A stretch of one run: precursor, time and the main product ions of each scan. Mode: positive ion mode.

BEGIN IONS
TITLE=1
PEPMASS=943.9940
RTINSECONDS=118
209.0816 14
337.1000 18
353.1304 20
369.2198 15
390.0997 22
482.7933 21
494.1727 18
505.0322 12
535.0352 17
555.0045 18
592.7206 17
611.2349 12
664.7186 17
670.8936 17
676.4247 13
692.9294 14
693.5052 11
698.1355 14
705.0122 14
751.2405 15
777.1396 11
781.1793 18
787.7717 17
807.4100 25
833.1785 15
836.2857 16
902.2822 14
943.9933 100
END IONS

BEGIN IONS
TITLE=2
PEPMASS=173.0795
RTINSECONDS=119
132.9621 24
137.0574 27
138.0239 37
155.9778 28
157.0821 28
173.0819 100
END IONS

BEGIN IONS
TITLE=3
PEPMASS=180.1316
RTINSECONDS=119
79.0520 37
85.0767 46
86.0974 47
95.0492 52
105.0317 100
106.0405 51
120.0471 26
125.0579 40
129.1073 40
137.0783 43
143.9961 50
144.9935 42
145.0869 54
147.0377 43
157.9753 37
158.0853 51
161.9680 41
175.9866 39
END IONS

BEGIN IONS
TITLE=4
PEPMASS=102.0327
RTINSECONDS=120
76.5150 60
88.0214 100
97.0246 40
99.5323 60
99.5492 53
99.5988 8
END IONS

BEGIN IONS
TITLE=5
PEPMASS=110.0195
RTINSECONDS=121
87.0036 100
88.0209 38
96.0074 48
99.0094 28
99.8688 14
END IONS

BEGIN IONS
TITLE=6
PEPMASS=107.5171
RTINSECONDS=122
78.7200 14
90.9507 96
91.0512 100
END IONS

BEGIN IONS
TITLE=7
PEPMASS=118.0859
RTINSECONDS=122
94.7664 24
118.0859 100
END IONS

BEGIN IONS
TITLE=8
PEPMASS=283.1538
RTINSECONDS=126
83.0861 42
110.0678 37
121.0992 34
124.0927 46
129.0983 27
134.0877 41
134.8507 28
167.1446 27
171.1442 37
205.1905 45
219.2162 37
223.0859 17
224.0401 23
229.1150 25
237.2257 30
247.2373 41
248.8999 27
265.1422 31
265.1972 32
267.1432 49
283.1534 100
END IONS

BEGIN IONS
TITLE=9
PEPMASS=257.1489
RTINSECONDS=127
111.0774 100
129.0643 94
129.1050 97
129.9217 9
130.0531 63
131.1072 78
131.9759 82
147.0748 99
163.0858 87
167.1086 99
169.0053 75
196.0985 75
239.0869 82
239.1585 71
240.1186 96
240.1543 81
241.1291 76
END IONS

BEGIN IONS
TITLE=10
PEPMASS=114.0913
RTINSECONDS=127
113.0260 27
113.0577 16
114.0918 100
114.1150 10
END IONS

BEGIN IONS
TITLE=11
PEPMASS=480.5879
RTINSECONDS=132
84.0820 39
102.0499 38
115.0427 60
129.1036 63
159.1091 48
169.1164 38
184.1083 50
185.0810 40
199.0715 40
209.0900 43
214.1158 38
215.1001 38
225.1064 43
225.1332 42
227.0922 67
236.9990 37
253.0961 38
259.0465 40
279.1141 39
301.1468 38
315.0793 39
316.1282 37
317.1187 45
356.6803 40
371.2008 41
461.1529 38
478.2390 45
480.5836 100
END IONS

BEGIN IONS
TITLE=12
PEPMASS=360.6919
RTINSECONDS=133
105.0371 30
110.0692 37
116.0727 41
118.0860 29
129.1020 32
130.0962 34
139.0402 27
140.0477 36
163.0743 100
164.0785 35
167.0645 30
171.0764 29
181.0483 97
181.1398 30
187.1064 27
195.1197 37
208.0937 41
239.1492 30
242.0848 27
251.0243 40
259.0561 29
284.1416 35
306.0515 31
323.1653 31
325.1840 34
343.0994 33
343.1746 30
356.4326 31
END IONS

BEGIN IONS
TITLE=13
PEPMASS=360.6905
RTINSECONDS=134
102.0499 16
105.0340 19
129.1049 24
130.1052 15
132.1106 17
156.0844 21
158.9962 20
159.1091 15
162.9535 31
163.0747 100
163.0955 18
164.0771 28
171.0816 26
175.0436 15
176.0893 18
181.0510 66
185.0752 16
192.1240 15
202.0840 18
245.0725 18
253.0884 18
298.0706 16
310.0045 17
310.1830 16
326.0916 17
334.0661 17
337.1799 16
346.1751 15
END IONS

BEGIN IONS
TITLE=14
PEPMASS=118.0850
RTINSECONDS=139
87.8306 3
118.0863 100
END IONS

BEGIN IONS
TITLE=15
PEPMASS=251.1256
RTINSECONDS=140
87.1074 88
111.0522 61
125.0611 64
133.0857 37
143.0703 62
155.1098 29
157.0943 67
158.9962 36
161.0986 26
186.1531 100
217.1096 33
229.0756 78
237.1978 57
END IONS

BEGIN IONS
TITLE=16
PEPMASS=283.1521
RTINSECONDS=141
111.0794 46
125.0555 54
129.0642 66
137.0898 41
149.0985 64
159.0789 52
161.0735 36
168.0812 39
173.0896 62
203.1281 37
209.1129 51
212.1191 48
219.1012 38
221.0741 50
229.1268 44
230.0515 57
235.0656 30
240.9108 44
241.0404 30
247.1151 39
247.1557 45
250.1431 25
257.0952 32
259.0273 60
267.1364 32
272.0552 27
274.9615 58
283.1548 100
END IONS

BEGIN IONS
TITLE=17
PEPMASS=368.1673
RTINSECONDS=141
99.0776 26
114.0851 32
123.0407 36
125.0600 31
136.0745 39
137.0567 80
167.0692 100
169.0750 26
185.1239 32
186.0202 25
193.0481 29
217.0843 32
220.0792 32
232.1064 31
234.1491 31
285.0772 27
293.0943 24
303.1233 29
307.1619 29
321.1172 28
328.1373 38
335.1751 26
349.1292 34
351.1863 26
361.6948 31
361.8612 40
362.7088 29
366.1356 56
END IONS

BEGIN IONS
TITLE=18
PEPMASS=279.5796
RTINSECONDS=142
98.9708 47
98.9866 45
133.0468 52
149.0986 55
153.0593 79
169.0466 100
178.0813 69
186.0800 44
188.1003 64
191.0729 69
202.1010 47
203.0829 62
205.0907 49
207.0983 53
207.1685 48
208.1884 87
209.0785 69
210.1175 56
216.1131 51
223.0472 81
224.0578 84
230.0607 78
233.0828 66
243.1209 53
259.0631 76
261.1337 72
263.1034 51
268.0638 58
END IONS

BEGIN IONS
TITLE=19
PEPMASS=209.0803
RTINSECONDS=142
117.0686 55
129.1004 62
175.0978 66
185.9851 62
193.1460 100
196.9735 79
END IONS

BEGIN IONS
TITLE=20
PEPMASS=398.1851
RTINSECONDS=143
125.0333 20
129.1004 20
163.0069 21
167.0679 100
175.0726 19
183.0660 25
201.2033 24
225.1184 20
235.0871 23
275.1199 19
279.1474 19
292.1763 19
315.1570 22
317.1435 22
318.1781 20
333.1258 22
334.1679 28
336.1696 28
338.1773 21
340.2129 26
347.0413 19
348.0456 20
352.1827 22
358.1950 23
363.1394 24
380.1863 23
382.1813 21
396.1967 19
END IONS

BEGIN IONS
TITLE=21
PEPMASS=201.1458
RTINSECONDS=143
86.0955 100
93.0691 39
97.0618 84
101.0323 71
110.0990 66
112.0727 74
113.9600 23
119.0840 78
128.9491 75
130.9661 77
132.1015 82
137.0945 64
140.0783 60
155.9727 61
167.9448 8
168.0530 90
175.1159 61
176.9768 68
177.9753 42
181.0462 49
182.0909 83
183.1063 64
183.1520 57
194.1214 47
201.1461 64
END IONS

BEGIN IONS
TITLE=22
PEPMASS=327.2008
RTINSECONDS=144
84.0784 46
88.9539 35
89.0609 39
109.0627 37
113.0725 41
116.0813 44
120.0797 36
125.1267 35
133.0841 100
140.0759 51
149.0549 40
174.9911 42
175.0726 44
195.0865 39
208.0909 35
209.0843 40
232.0599 57
233.1131 41
252.1469 35
253.9304 34
255.1705 34
258.0525 44
267.2405 40
281.1172 35
284.1417 40
295.0513 43
312.3085 37
325.1819 37
END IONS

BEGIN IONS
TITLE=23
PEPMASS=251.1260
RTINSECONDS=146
97.9903 35
99.9840 29
117.0945 22
132.0878 36
133.0996 31
159.0740 31
159.1116 17
165.0692 32
179.1467 26
208.1368 22
209.1533 24
217.1137 38
218.1107 22
224.9514 59
233.1920 24
235.0580 64
239.7922 4
246.7841 36
251.1286 100
END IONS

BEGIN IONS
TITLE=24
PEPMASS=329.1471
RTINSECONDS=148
81.0690 40
109.1021 39
136.0731 100
137.0689 38
141.0659 25
146.1158 27
160.0735 23
160.1188 22
160.8466 26
166.0822 27
172.1312 27
183.0983 30
192.1102 43
196.0289 25
201.1272 27
209.1015 23
209.1217 31
215.1352 36
231.0870 35
267.1138 34
282.1013 26
285.0941 22
300.1852 45
304.1176 25
312.9939 28
313.1944 35
327.1696 31
329.1502 35
END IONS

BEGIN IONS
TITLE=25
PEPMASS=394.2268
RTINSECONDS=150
86.0992 62
136.0699 80
143.1179 80
166.0872 66
171.1102 73
173.0556 76
175.1146 70
177.0958 69
182.0828 72
187.1173 65
205.0223 73
209.0756 80
213.1105 66
239.1338 81
265.1160 65
265.1419 64
271.8979 78
279.1340 89
300.1059 91
306.1211 84
320.0103 78
336.1185 69
347.0745 62
376.1965 80
377.1445 80
379.2294 100
388.9889 85
390.1582 84
END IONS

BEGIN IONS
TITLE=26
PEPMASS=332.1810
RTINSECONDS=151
86.0991 22
105.0335 28
107.0705 35
113.1274 33
115.1301 39
130.1165 28
143.1170 61
144.1113 33
149.0602 100
150.0637 29
153.0543 30
158.1151 24
162.0766 69
171.1105 29
172.1311 26
192.1046 29
219.1188 26
238.0099 23
239.1306 35
243.1003 36
259.1008 25
270.1306 24
295.0682 24
297.1343 28
298.2422 25
319.7827 33
321.6732 25
332.1780 29
END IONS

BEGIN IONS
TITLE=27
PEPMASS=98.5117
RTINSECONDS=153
87.0073 51
88.0208 74
98.5106 100
END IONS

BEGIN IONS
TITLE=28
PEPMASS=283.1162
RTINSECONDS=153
99.0401 11
99.9542 15
136.0699 14
153.0741 12
153.0938 8
168.9768 7
180.0765 11
181.0623 15
181.9943 8
185.0780 11
185.1321 13
191.0646 15
212.1163 13
223.1303 9
225.0766 7
231.1323 12
239.0539 17
240.7783 16
246.1630 14
249.0346 12
249.1570 13
249.2260 9
259.0242 8
264.1104 8
265.1418 11
268.1837 15
281.1338 19
283.1153 100
END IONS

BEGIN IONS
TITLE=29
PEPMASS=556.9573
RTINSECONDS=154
110.0719 40
129.0982 44
178.1344 38
186.1261 63
187.1134 56
189.0886 56
197.1717 43
217.0863 63
253.0948 38
283.1339 37
315.1932 59
329.1382 53
343.1600 36
347.1445 74
348.1536 51
352.1558 60
430.2066 37
433.2301 37
477.2963 38
506.2835 41
513.5827 39
540.2767 45
544.2801 47
547.8338 50
550.9493 78
551.2917 44
553.8011 38
556.9586 100
END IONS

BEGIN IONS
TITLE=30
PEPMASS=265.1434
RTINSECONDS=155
91.0530 51
95.0472 39
105.0703 100
111.0481 84
121.0992 61
123.0827 52
129.0959 91
130.1166 28
131.0685 38
142.0759 87
148.0615 26
159.1192 62
183.1090 85
190.0191 90
193.0814 65
211.1013 57
213.1153 68
218.1225 78
229.0998 68
229.1450 68
230.0697 88
238.0929 71
239.1646 59
247.0872 65
247.1350 68
247.1840 74
247.2247 55
248.9280 35
END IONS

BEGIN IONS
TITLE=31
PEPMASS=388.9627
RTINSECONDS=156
84.0821 34
106.0200 34
107.0500 37
110.0711 62
115.0943 34
129.1023 100
134.0439 37
135.1024 37
141.0990 48
153.0889 34
159.1132 45
162.0945 35
171.0791 37
177.1091 35
217.0757 34
225.8886 53
226.1277 35
227.1003 53
239.1677 36
251.1630 39
269.1711 35
270.1520 37
336.7021 34
338.1664 35
352.1734 34
371.2282 65
381.1832 40
384.4543 44
END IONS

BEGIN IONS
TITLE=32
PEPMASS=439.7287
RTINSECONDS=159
85.0876 35
102.0547 38
106.0475 100
109.8738 29
110.0690 44
116.0341 29
120.0818 30
129.1005 28
154.1335 29
181.1320 33
187.1266 31
210.0944 30
221.0768 84
265.1808 32
298.0981 37
310.1165 31
368.7001 31
408.7151 69
425.7320 32
429.1680 28
430.4786 40
430.7162 44
431.4691 31
435.2308 35
435.4796 31
437.2328 73
END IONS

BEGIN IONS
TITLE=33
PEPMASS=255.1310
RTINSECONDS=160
83.0226 34
125.0578 35
127.1069 25
137.0968 27
156.0745 25
164.0771 37
175.0699 36
175.0988 25
179.0802 46
191.0755 22
195.0999 100
195.2098 20
195.9258 4
196.1012 63
197.0097 14
198.0043 10
208.1023 21
219.1041 26
222.8275 4
236.1275 37
236.1489 18
237.0326 25
237.1505 70
239.1417 32
239.8598 13
240.1524 38
255.1276 69
END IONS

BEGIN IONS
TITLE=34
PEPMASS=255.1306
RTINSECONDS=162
83.0208 46
85.1023 44
110.9328 50
111.0983 34
129.1117 25
135.1162 48
170.2039 5
176.0418 48
184.8562 45
195.0976 39
196.1123 49
221.1126 49
222.0832 68
229.1358 50
238.1480 40
239.1472 100
246.0444 57
255.1312 96
END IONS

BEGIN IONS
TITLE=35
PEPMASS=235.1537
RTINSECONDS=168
95.0840 5
97.1088 4
101.0583 3
111.0445 14
116.0877 5
125.0957 6
127.0733 6
143.1092 6
146.0533 4
155.0671 13
158.0777 6
163.0247 6
163.1084 4
173.0812 22
174.0666 3
174.0856 4
176.1580 4
179.0696 4
189.0839 5
199.0941 6
200.1023 4
212.1395 6
216.9146 5
217.0753 5
217.1072 100
217.1411 8
218.1080 15
219.9731 3
END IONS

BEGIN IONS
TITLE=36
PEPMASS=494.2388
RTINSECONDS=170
99.0421 30
115.0769 30
153.0889 32
166.0567 34
173.1264 29
180.0904 37
192.0966 30
199.0745 31
199.0994 32
211.0765 82
220.0676 37
225.0895 38
254.0890 30
269.1582 34
277.1168 31
279.1359 100
280.1374 34
281.1374 56
284.9332 39
295.1330 49
297.1533 92
313.0926 29
313.1441 41
315.2102 34
338.6785 32
454.2677 29
491.2514 35
494.2445 54
END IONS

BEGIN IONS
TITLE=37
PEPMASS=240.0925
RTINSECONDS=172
89.0590 50
99.0448 47
101.0543 33
107.0891 54
132.8245 26
139.0778 37
147.0376 34
151.0933 48
163.0805 61
169.0518 89
170.0795 66
177.9726 49
183.8765 5
195.0726 47
202.1209 38
205.1933 30
213.0294 50
221.0359 28
223.1219 34
232.2217 48
240.0921 100
END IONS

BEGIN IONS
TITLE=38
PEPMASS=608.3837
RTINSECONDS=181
89.0627 39
164.0746 20
175.1029 23
181.1210 24
183.0928 30
184.1056 25
201.1187 20
219.0247 25
267.0974 22
271.1478 23
277.1316 22
282.0477 24
284.1784 25
303.0818 20
309.1405 24
309.1930 27
335.1060 20
340.0881 20
346.1899 25
351.1789 20
369.2156 25
398.2969 25
484.9311 22
578.2082 28
591.3544 51
593.6301 35
595.3896 21
608.3771 100
END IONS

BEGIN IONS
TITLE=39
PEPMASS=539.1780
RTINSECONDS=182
137.0642 33
151.0394 33
181.0498 100
195.0753 42
197.0766 42
199.0659 57
211.9512 33
219.1074 77
226.0827 44
238.1173 45
252.1121 45
253.0915 31
265.1419 42
297.1755 50
300.0267 34
315.1075 40
329.1284 31
360.1465 31
411.0413 38
419.0236 31
486.2584 31
493.2666 34
504.2947 36
514.3577 32
519.2927 36
527.5018 31
537.1603 78
537.2809 34
END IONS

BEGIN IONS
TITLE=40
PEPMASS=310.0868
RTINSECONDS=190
96.0850 51
97.0657 63
98.0298 50
98.0928 43
99.0797 47
125.0601 50
145.0461 45
146.9991 54
149.1423 50
155.1051 46
170.0744 47
195.0810 67
199.1166 43
204.0814 43
212.9134 50
229.0849 46
237.0724 48
237.1400 55
239.1125 66
245.0923 85
251.1631 43
263.1021 94
265.1163 44
269.0082 43
271.0728 50
273.0842 59
291.1065 100
293.1995 62
END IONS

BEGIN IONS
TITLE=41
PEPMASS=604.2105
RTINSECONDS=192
141.1274 27
163.0832 27
167.0676 22
173.0663 35
188.1277 20
209.0528 21
226.1039 20
232.7735 31
235.0925 41
238.0440 27
245.0698 81
246.0759 33
250.0963 23
264.0848 30
265.1108 36
265.1422 23
281.2141 21
285.1078 21
309.1234 21
319.1117 22
356.0315 23
371.1935 24
380.1246 24
415.1642 63
416.1672 33
416.2088 23
440.1430 21
604.2019 100
END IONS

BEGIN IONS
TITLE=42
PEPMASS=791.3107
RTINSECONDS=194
110.0679 42
137.0574 53
169.1502 51
175.0307 42
200.0688 37
205.0454 60
233.0739 77
241.0994 51
242.0480 40
244.0594 58
249.0882 54
284.1487 49
297.1725 49
303.0753 42
355.1132 48
415.1024 37
431.1683 36
464.2322 48
477.2273 37
553.1235 42
556.7856 47
565.1572 44
597.1915 45
603.1990 100
605.2089 49
688.2070 46
730.6945 53
781.1684 58
END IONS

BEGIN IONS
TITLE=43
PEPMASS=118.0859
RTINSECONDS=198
91.1042 100
98.9985 85
END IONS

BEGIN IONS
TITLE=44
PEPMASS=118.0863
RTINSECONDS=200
105.0682 1
118.0866 100
END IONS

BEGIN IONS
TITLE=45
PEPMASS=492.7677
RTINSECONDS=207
86.0995 57
87.0983 32
95.1190 34
110.0741 33
132.1022 100
159.1148 34
169.1089 33
171.0854 32
208.1026 32
209.0357 31
211.0680 40
211.1550 50
241.0871 32
241.1427 44
253.0875 34
267.1661 36
279.1390 35
288.2078 36
297.1532 73
298.1559 37
307.1380 33
309.1411 33
365.2049 32
430.7186 39
438.2310 34
486.1496 32
490.7452 36
491.2430 51
END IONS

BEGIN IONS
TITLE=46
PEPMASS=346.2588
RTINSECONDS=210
107.1015 61
125.0935 62
143.1008 61
154.0867 69
161.0938 75
163.0755 76
163.1060 74
165.1255 61
175.0753 60
191.0703 61
192.9461 62
193.1036 76
202.1096 69
228.1171 60
233.1011 91
242.1778 76
247.0623 68
265.1389 64
279.9885 64
283.1609 68
291.1919 79
310.1371 73
311.2205 100
312.2314 61
314.2439 64
323.0799 68
329.2009 64
344.2054 78
END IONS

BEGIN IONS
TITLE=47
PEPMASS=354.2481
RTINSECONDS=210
83.0825 16
103.0777 30
107.0357 16
117.0731 20
117.0881 20
129.0915 18
137.0900 17
147.1020 25
151.1276 19
172.0427 15
174.1297 22
175.0833 23
177.1093 17
184.0654 16
192.1352 16
198.1109 19
209.0328 28
223.1573 22
238.1821 20
264.0428 21
303.1618 17
303.1886 20
305.1761 17
332.0602 20
337.2238 32
345.7097 19
352.2147 22
354.2464 100
END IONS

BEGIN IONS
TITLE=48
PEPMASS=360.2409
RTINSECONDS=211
105.0337 18
163.0747 100
167.0727 43
173.1239 17
181.1213 16
183.1011 17
195.1005 19
199.1111 20
201.1246 20
201.1641 21
211.1333 24
221.1277 19
221.1691 18
224.0818 17
239.1279 23
245.1631 21
271.1449 25
286.1873 19
291.1934 20
308.2259 21
309.0186 21
309.1996 24
323.1943 19
324.1636 16
326.2357 17
327.2346 20
335.1538 16
341.1893 16
END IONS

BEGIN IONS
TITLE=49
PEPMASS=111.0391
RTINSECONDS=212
89.5080 37
90.5303 36
97.0305 46
98.4771 13
98.5126 100
99.0124 37
99.5296 85
107.5133 91
109.5158 48
END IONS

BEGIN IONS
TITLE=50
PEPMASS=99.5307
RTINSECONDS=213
88.0244 100
88.5401 13
90.5275 96
99.5312 72
END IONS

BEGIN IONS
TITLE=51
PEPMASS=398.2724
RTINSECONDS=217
103.0524 28
103.0756 31
103.9484 32
104.0795 28
113.0703 29
147.1014 33
148.1035 28
164.1484 34
176.1104 37
183.0981 27
187.0384 26
191.1059 26
191.1332 35
213.1307 38
218.0519 33
227.1331 43
243.1685 34
249.1098 35
269.0942 42
288.9299 28
298.1907 31
299.1526 32
318.1992 27
329.1284 36
335.0987 32
355.0451 29
380.2249 34
398.2733 100
END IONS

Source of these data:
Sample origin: Homo sapiens
Instrument: maXis
Study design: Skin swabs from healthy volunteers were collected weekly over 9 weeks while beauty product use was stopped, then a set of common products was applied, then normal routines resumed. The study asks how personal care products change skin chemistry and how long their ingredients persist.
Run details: method: C18 positive ESI, maXis Q-TOF; time: week 9; treatment: personal products resumed; clinical group: healthy; material: skin swab, Arm
Project: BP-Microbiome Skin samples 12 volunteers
